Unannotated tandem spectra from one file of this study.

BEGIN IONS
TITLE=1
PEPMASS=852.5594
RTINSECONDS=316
283.0195 76
849.7751 100
END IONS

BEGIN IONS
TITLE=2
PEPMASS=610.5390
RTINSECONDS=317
384.3114 1
610.5337 100
END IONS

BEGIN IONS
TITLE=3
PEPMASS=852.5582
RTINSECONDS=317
283.0192 100
END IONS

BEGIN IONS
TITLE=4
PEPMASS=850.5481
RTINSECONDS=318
849.5388 1
850.5320 100
END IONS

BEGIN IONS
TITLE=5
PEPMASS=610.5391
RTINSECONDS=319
608.5266 1
608.5705 1
610.5376 100
END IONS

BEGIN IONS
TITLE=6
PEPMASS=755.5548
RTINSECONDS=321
570.5521 2
755.5652 100
END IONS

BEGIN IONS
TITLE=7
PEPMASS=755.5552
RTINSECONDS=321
570.5511 3
755.5628 100
END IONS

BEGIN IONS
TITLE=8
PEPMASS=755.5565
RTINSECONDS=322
484.2698 2
513.3379 2
570.5482 100
709.5541 6
753.0754 3
753.1047 2
END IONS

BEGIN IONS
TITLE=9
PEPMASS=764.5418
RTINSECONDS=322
195.0013 80
195.0036 100
493.2548 65
762.0575 45
END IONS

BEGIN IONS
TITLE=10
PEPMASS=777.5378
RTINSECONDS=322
207.9998 1
506.2498 1
553.3281 1
690.5056 2
777.5307 100
END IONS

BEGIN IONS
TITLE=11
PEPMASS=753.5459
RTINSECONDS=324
517.3356 3
568.5407 100
707.5408 7
751.0309 3
751.0866 2
END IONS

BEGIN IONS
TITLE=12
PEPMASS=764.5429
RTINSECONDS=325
194.9998 1
195.0032 1
762.0311 1
762.0641 1
764.5365 100
END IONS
